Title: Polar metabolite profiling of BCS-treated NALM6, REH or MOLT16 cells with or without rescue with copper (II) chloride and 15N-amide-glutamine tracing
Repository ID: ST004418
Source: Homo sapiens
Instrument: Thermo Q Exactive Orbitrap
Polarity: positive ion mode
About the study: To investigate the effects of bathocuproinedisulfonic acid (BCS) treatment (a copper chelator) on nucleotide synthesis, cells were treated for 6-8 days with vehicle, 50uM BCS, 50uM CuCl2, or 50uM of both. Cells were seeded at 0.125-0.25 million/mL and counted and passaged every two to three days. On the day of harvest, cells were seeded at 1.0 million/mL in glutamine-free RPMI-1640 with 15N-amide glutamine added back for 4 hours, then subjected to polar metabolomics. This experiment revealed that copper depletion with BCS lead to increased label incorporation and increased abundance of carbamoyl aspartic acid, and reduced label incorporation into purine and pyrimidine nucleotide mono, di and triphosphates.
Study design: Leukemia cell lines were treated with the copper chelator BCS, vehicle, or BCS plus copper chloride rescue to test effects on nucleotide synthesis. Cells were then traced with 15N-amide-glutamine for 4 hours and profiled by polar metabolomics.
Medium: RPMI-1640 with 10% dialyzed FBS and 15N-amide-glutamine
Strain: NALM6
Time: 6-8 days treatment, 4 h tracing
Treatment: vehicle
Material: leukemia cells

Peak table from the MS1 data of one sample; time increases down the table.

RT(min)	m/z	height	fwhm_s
6.23	123.092	6.4e4	54
6.23	275.123	5.6e4	38
6.23	360.072	5.5e4	13
6.26	130.159	2.3e5	37
6.26	732.550	1.6e5	12
6.26	72.044	1.5e5	60
6.26	157.072	1.2e5	23
6.26	155.075	1.1e5	25
6.26	156.078	6.5e4	18
6.26	132.081	5.8e4	29
6.28	109.063	7.0e5	23
6.28	158.068	7.0e5	23
6.28	556.030	1.8e5	29
6.28	210.061	1.1e5	37
6.28	131.034	1.1e5	37
6.28	149.060	6.0e4	29
6.31	113.023	5.2e5	31
6.31	90.547	9.5e4	13
6.31	151.058	8.6e4	15
6.31	293.040	7.2e4	67
6.31	320.077	6.3e4	38
6.31	536.166	5.8e4	71
6.31	315.173	5.5e4	28
6.31	501.002	5.4e4	34
6.33	319.064	5.6e5	44
6.33	137.045	2.6e5	22
6.33	140.044	2.5e5	20
6.33	107.065	8.4e4	19
6.33	548.011	6.6e4	35
6.33	158.076	5.9e4	22
6.35	450.932	2.1e5	54
6.35	134.118	9.3e4	28
6.35	185.165	7.0e4	40
6.35	502.244	6.8e4	84
6.35	150.065	6.5e4	26
6.38	217.082	3.0e5	41
6.38	516.037	1.9e5	35
6.38	466.906	5.3e4	22
6.40	691.991	1.0e5	47
6.40	138.076	1.0e5	41
6.40	321.014	8.1e4	72
6.40	199.072	5.7e4	47
6.43	317.096	1.3e5	28
6.43	119.082	1.2e5	47
6.43	320.068	8.6e4	40
6.45	155.046	5.9e4	12
6.48	123.040	5.6e4	78
6.50	733.000	1.0e5	91
6.50	230.102	6.8e4	28
6.50	475.952	5.8e4	49
6.53	421.959	6.1e4	37
6.57	99.079	6.9e4	10
6.60	155.048	4.9e5	7
6.60	212.055	3.2e5	32
6.65	152.057	2.7e5	18
6.65	436.930	1.3e5	38
6.65	128.143	1.2e5	55
6.67	146.045	4.2e5	21
6.67	197.056	1.5e5	43
6.75	419.963	6.6e5	56
6.75	459.974	1.3e5	69
6.75	218.066	9.0e4	28
6.77	420.954	3.4e5	57
6.77	201.051	5.9e4	19
6.80	188.056	8.5e4	13
6.80	134.081	6.2e4	22
6.82	178.123	2.1e5	25
6.82	90.547	1.6e5	37
6.82	203.139	1.3e5	21
6.82	130.086	8.2e4	131
6.85	129.102	1.5e5	99
6.85	830.904	1.2e5	34
6.87	260.075	6.1e4	34
6.87	150.113	5.7e4	12
6.89	102.128	1.7e5	28
6.89	220.027	5.9e4	16
6.94	496.938	1.2e5	37
6.94	852.173	1.0e5	16
6.94	161.092	7.6e4	33
6.94	194.045	7.2e4	46
6.94	300.068	5.5e4	12
6.97	836.907	6.0e5	21
6.97	90.091	1.9e5	16
6.97	852.882	1.5e5	19
6.97	630.046	1.3e5	24
6.97	252.047	8.8e4	22
6.97	260.019	6.1e4	15
6.99	168.077	1.4e5	22
6.99	101.115	5.9e4	84
7.02	177.088	1.5e5	22
7.04	132.095	1.9e5	19
7.07	84.044	2.7e5	121
7.07	444.378	1.8e5	65
7.07	804.939	1.5e5	15
7.07	103.039	1.5e5	21
7.07	224.039	1.3e5	18
7.07	166.052	1.2e5	25
7.07	115.123	6.1e4	27
7.07	135.102	5.4e4	66
7.09	72.081	4.3e5	24
